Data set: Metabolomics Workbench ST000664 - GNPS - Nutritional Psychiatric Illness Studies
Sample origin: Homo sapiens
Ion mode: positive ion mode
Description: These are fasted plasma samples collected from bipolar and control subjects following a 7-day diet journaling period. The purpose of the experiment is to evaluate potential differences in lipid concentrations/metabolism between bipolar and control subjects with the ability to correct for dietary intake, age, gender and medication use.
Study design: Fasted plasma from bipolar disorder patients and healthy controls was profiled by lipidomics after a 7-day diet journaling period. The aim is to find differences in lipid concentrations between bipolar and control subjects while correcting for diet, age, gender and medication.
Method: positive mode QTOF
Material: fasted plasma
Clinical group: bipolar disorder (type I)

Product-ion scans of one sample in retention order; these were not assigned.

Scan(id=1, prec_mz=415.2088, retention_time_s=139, Mz=[415.209,373.232,355.253,355.216,313.205,296.199,295.195], height=[269,43,20,253,256,27,999])

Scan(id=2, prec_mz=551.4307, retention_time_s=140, Mz=[551.434,534.284,491.228,313.204,295.194,238.169,237.161,120.088,119.086], height=[776,376,45,251,999,26,23,57,113])

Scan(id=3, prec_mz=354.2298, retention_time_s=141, Mz=[354.233,337.319,313.203,296.198,295.196,294.006,232.981,175.138,163.141,163.128,103.074,87.042,59.050], height=[530,46,281,100,999,71,76,71,32,42,108,31,38])

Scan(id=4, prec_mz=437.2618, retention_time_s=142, Mz=[437.268,420.299,402.286,395.214,395.202,378.198,377.195,357.290,355.205,339.288,323.118,319.199,313.207,303.125,295.202,295.189,256.971,256.959,247.237,195.036,180.983,59.064], height=[65,74,43,135,38,33,999,60,40,31,31,23,68,22,90,92,34,68,67,42,46,115])

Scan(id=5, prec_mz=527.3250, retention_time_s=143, Mz=[527.332,510.193,510.180,328.223,327.220,327.188,195.035,186.079,184.075,134.980,134.097,116.967], height=[168,211,37,29,29,24,999,52,108,60,38,138])

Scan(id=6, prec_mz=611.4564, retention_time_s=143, Mz=[594.473,576.471,575.357,569.442,558.451,551.431,551.251,491.219,490.217,417.224,417.160,373.236,356.065,355.244,355.219,355.071,313.205,295.194,280.231,279.231], height=[103,118,28,142,56,873,35,32,46,24,36,34,28,50,135,45,270,999,40,57])

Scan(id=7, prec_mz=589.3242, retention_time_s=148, Mz=[589.325,531.269,59.063], height=[999,17,143])

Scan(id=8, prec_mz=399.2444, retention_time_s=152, Mz=[399.247,382.376,381.313,354.329,339.221,321.205,299.157,296.292,217.024,199.075,149.026,59.062,57.071,55.056], height=[999,87,97,84,153,256,458,192,65,86,54,43,42,25])

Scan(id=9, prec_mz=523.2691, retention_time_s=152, Mz=[523.271,521.690,506.359,505.429,505.406,505.336,501.812,487.421,481.229,465.057,463.229,463.144,459.230,451.397,421.229,421.211,403.212,223.148,195.032,184.075,104.101,59.063], height=[999,36,102,193,26,44,29,26,43,34,358,70,25,25,87,83,796,25,45,166,40,121])

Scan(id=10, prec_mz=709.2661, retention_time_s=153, Mz=[709.265,691.248,589.500,515.230,445.037,445.017,427.010,342.919,324.907,232.983], height=[999,20,34,24,25,164,768,21,80,46])

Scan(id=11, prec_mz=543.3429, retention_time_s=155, Mz=[543.343,513.834,513.802,506.365,506.301,483.197,472.423,447.290,441.212,395.179,379.272,341.299,327.218,321.240,321.212,217.015,104.107,59.063], height=[999,44,44,259,11,117,21,31,10,67,132,49,17,65,162,7,101,14])

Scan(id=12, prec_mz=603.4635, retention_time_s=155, Mz=[603.464,339.220,321.210], height=[768,177,999])

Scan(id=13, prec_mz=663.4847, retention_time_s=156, Mz=[663.493,604.475,603.467,381.235,380.243,339.222,322.209,321.209,320.192], height=[117,21,974,132,52,187,32,999,22])

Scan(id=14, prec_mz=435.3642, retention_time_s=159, Mz=[417.366,417.340,375.239,375.003,353.265,314.985,241.103,239.149,195.115,195.035,177.113,133.084,116.969,104.994,89.061,59.062], height=[63,25,83,179,301,420,91,999,26,202,102,298,80,57,165,102])

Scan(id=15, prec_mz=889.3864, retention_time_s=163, Mz=[889.395,831.328,695.352,253.090,195.035,59.063], height=[253,49,235,999,227,66])

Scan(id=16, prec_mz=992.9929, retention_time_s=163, Mz=[695.359,662.309,662.276,661.301,660.304,660.272,659.287,654.329,638.304,637.307,581.271,581.249,581.208,525.180], height=[570,32,29,51,48,32,51,220,66,999,24,60,36,23])

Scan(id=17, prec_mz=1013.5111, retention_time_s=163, Mz=[1013.514,974.925,893.258,736.441,736.406,695.355,683.354,682.363,659.285,654.349,654.311,638.299,637.299,620.308,582.241,581.254,581.233,377.321,377.268,376.318,376.156,353.257], height=[127,725,129,53,597,445,99,131,129,111,71,80,999,23,25,49,64,144,49,177,24,23])

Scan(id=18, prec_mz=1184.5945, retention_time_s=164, Mz=[1184.593,854.308,637.302,548.298,531.272,411.183,397.200,119.085], height=[388,23,54,115,999,25,41,28])

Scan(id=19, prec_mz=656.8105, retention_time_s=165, Mz=[656.809,654.334,640.314,639.309,638.311,637.304,584.251,583.246,582.242,581.241,527.187,526.183,525.180,337.023], height=[65,31,116,999,32,283,34,439,94,112,100,42,35,26])

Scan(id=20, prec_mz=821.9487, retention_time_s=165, Mz=[660.289,659.284,657.317,656.809,654.330,638.305,637.302,581.241,525.181,353.265], height=[40,999,23,211,173,27,783,132,21,20])

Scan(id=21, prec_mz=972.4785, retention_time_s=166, Mz=[972.476,654.329,637.303,581.241,525.180], height=[195,241,999,165,21])

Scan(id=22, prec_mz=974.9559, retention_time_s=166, Mz=[974.953,966.439,660.293,659.283,654.330,644.316,640.311,639.312,638.305,637.301,582.247,581.241,525.183], height=[495,36,21,738,123,27,29,63,95,999,25,174,25])

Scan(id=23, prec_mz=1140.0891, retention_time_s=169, Mz=[1140.082,975.474,975.424,974.959,974.467,966.440,749.502,659.285,654.333,638.302,637.302,581.242], height=[141,70,24,999,26,60,24,521,222,40,714,52])

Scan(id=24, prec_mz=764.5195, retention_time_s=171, Mz=[764.510,704.490,701.506,627.489,627.457,579.536,434.259,434.231,433.246,433.225,432.248,432.224,370.230,369.242,369.221,314.209,313.201,300.184,297.203,296.193,295.196,238.996], height=[999,48,139,27,27,126,27,335,62,137,67,104,41,23,28,51,19,50,43,76,68,28])

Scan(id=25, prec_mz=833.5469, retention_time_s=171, Mz=[817.376,682.372,668.886,668.400,637.324,637.302,563.251,503.432,503.344,503.289,503.269,503.234,503.217,503.116,502.253,489.209,355.060,325.023,197.038,196.039,195.034,116.967], height=[42,51,105,999,49,66,70,48,44,86,377,91,66,33,44,79,37,53,48,224,761,76])

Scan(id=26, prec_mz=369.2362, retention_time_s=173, Mz=[369.237,352.321,327.076,313.209,309.208,295.193,161.130,59.063], height=[999,40,99,164,103,583,45,30])

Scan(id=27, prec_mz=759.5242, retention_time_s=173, Mz=[759.531,699.506,625.470,607.461,461.285,447.260,429.252,387.242,369.231,313.206,295.195,184.073], height=[999,356,90,70,20,24,983,63,99,55,245,41])

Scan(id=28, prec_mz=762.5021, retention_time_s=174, Mz=[762.502,702.516,700.515,699.509,626.467,625.469,608.481,450.237,432.227,431.246,430.253,387.243,369.229,313.206,296.204,295.196], height=[999,19,110,42,23,30,13,28,622,13,21,26,47,33,14,149])

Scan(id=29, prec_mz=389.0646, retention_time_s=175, Mz=[389.065,371.054,195.036,134.978,116.968], height=[70,209,999,36,292])

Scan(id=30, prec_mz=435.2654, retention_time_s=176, Mz=[435.261,387.219,375.245,375.004,353.266,352.142,314.979,301.209,195.036,104.994], height=[430,21,173,53,999,20,109,68,81,67])

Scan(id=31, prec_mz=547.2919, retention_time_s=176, Mz=[547.300,488.278,487.017,485.139,429.248,427.013,353.260,324.919,217.017], height=[277,21,38,47,52,70,54,31,999])

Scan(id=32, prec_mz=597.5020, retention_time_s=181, Mz=[597.509,580.492,579.488,562.495,537.212,537.190,317.272,281.244,263.232,59.063], height=[46,66,39,315,40,43,143,162,54,999])

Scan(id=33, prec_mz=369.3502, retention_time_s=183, Mz=[369.347,352.234,352.199,334.207,327.080,326.963,313.204,309.209,309.008,307.301,295.217,295.193,273.262,257.223,195.037,175.144,173.131,150.030,149.020,147.117,116.977,59.062], height=[999,133,38,37,183,37,107,231,155,35,52,251,167,49,152,50,53,49,99,92,33,56])

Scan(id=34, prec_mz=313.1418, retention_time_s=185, Mz=[313.141,205.084,149.022,137.056,121.029,119.092,118.088,91.055,57.071], height=[457,327,999,65,91,81,30,861,28])

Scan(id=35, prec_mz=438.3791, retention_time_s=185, Mz=[438.375,421.351,421.285,421.262,403.367,379.268,239.148,195.034,177.113,169.027,151.095,149.022,143.105,133.087,127.103,113.000,89.061,59.062], height=[952,584,182,225,50,48,999,81,40,181,41,82,30,278,22,53,225,34])

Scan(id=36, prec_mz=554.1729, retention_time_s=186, Mz=[554.174,552.465,537.435,537.145,519.154,519.136,420.188,371.099,355.070,341.020,339.032,299.061,297.079,285.013,281.051,268.976,266.996,265.023,223.063,207.033,73.048], height=[156,26,28,110,26,32,41,999,684,62,28,52,61,32,263,24,180,27,348,91,31])

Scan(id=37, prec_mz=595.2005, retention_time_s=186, Mz=[595.203,578.470,560.484,559.471,537.265,535.273,535.242,510.298,458.192,414.954,406.376,401.215,401.199,392.368,59.063], height=[999,87,119,57,70,56,14,27,13,37,12,84,117,12,239])

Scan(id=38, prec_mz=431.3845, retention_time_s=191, Mz=[321.213,244.255,244.196,237.081,228.216,228.194,195.035,173.133,165.088,147.114,134.978,116.966,107.075,83.088,59.063], height=[285,48,182,999,47,47,843,41,40,50,48,206,32,37,115])

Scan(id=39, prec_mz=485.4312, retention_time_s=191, Mz=[485.426,432.389,432.227,195.038,100.112,83.084], height=[719,74,589,49,999,97])

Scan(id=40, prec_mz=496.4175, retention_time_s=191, Mz=[496.418,479.401,478.333,461.385,443.380,425.377,297.155,283.177,281.245,184.073,177.124,133.088,111.094,104.106,89.061,86.095,59.064], height=[999,360,100,49,157,47,53,692,38,264,41,196,76,78,113,28,18])

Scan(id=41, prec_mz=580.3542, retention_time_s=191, Mz=[580.358,562.504,195.035,134.978,116.968], height=[67,60,999,22,107])

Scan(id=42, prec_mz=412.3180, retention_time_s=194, Mz=[412.320,395.379,395.290,377.335,352.314,352.040,351.309,330.236,293.004,292.022,275.257,250.988,232.979,218.021,217.018,213.222,149.020,146.882,107.069,100.113,89.061,57.071], height=[551,72,165,113,151,221,156,55,221,50,999,72,187,867,900,32,47,36,120,118,50,49])

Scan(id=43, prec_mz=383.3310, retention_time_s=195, Mz=[383.331,341.236,324.230,323.225,309.207], height=[597,220,27,999,24])

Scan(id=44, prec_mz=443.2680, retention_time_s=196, Mz=[443.265,401.262,383.247,359.244,341.235,327.220,324.229,323.224,309.209], height=[689,46,299,32,210,149,46,999,589])

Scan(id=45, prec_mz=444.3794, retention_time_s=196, Mz=[444.378,427.302,402.254,384.247,383.247,366.236,347.323,345.356,342.237,341.232,328.228,327.219,324.230,323.224,310.215,309.210,250.185,217.017,100.113,59.063], height=[688,23,22,385,86,26,43,21,297,78,139,45,999,337,529,205,28,29,179,353])

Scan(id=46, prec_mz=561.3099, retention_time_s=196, Mz=[561.308,501.274,367.285,217.017], height=[268,24,104,999])

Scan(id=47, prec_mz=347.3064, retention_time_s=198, Mz=[329.291,327.279,255.266,153.132,153.065,133.091,118.072,111.092,98.986], height=[999,193,289,53,26,98,93,67,85])

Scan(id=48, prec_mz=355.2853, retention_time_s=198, Mz=[355.285,338.341,267.002,166.078,165.074,152.058,137.125,81.072,57.073], height=[999,99,159,12,18,46,44,25,21])

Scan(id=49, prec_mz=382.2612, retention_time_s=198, Mz=[341.240,323.226], height=[200,999])

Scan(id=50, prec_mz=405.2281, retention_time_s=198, Mz=[405.227,387.045,370.307,345.203,328.301,323.224,195.037,116.964,105.071], height=[999,64,50,36,47,35,76,7,7])

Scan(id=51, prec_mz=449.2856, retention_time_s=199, Mz=[449.290,407.258,389.259,372.125,367.280,315.221,104.993,59.064], height=[309,103,308,27,999,117,117,70])

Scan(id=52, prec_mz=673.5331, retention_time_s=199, Mz=[673.531,631.507,389.267,367.281,329.243], height=[617,37,65,163,999])

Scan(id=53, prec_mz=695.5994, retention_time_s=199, Mz=[695.591,580.537,411.041,351.306,350.305,217.017,59.062], height=[290,134,119,999,54,63,36])

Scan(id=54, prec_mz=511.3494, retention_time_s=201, Mz=[511.354,509.709,493.351,453.292,451.235,450.978,425.274,415.259,408.984,390.969,370.339,368.280,317.273,317.172,304.865,217.030,217.018,195.035,185.076,184.071,104.111,59.063], height=[999,16,16,16,12,41,15,23,42,103,22,39,10,17,26,20,28,44,13,35,15,137])

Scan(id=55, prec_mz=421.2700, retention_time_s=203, Mz=[421.270,356.106,338.969,326.047,323.229,314.016,300.994,257.005,195.046,195.034,169.027,113.000,71.085,59.061], height=[954,29,42,87,27,20,26,94,60,30,999,302,27,59])

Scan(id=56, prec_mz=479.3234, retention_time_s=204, Mz=[479.323,462.346,383.250,341.231,314.991,309.216,309.198,195.038,59.085,59.063], height=[999,12,18,10,12,16,21,19,19,460])

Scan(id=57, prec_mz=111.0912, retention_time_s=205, Mz=[111.093,96.070,95.066,95.059,94.067,83.066,83.059,81.047,70.067,56.053,54.039], height=[999,356,72,73,15,32,25,134,13,104,34])

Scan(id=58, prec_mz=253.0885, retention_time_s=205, Mz=[253.090,195.036,134.977,116.968,114.953,59.063], height=[95,999,64,628,30,392])

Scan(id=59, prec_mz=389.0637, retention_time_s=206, Mz=[389.060,371.053,329.006,195.036,134.977,116.968], height=[51,200,21,999,42,289])

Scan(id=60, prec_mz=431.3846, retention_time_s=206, Mz=[431.381,414.183,413.328,371.227,244.258,244.183,237.083,228.190,195.036,181.162,147.064,134.976,121.103,116.967,97.064,59.063], height=[511,44,152,41,22,61,999,59,509,29,26,25,47,146,21,41])

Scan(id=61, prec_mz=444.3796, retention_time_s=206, Mz=[444.378,409.391,324.232,323.216,310.220,59.063], height=[999,28,28,25,38,858])

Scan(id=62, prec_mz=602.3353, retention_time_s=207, Mz=[602.334,543.265,542.274,542.229,542.190,540.195,500.250,482.240,482.206,455.202,408.318,408.294,362.307,266.175,250.178,221.180,217.013,59.065], height=[999,563,250,375,312,249,180,59,530,191,506,163,238,350,750,572,718,41])

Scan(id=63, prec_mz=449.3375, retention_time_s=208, Mz=[449.343,432.352,432.332,414.326,389.254,372.105,367.281,284.935,255.002,232.984,195.031,130.058,59.063,57.071], height=[979,220,310,523,145,31,370,31,88,56,61,31,999,21])
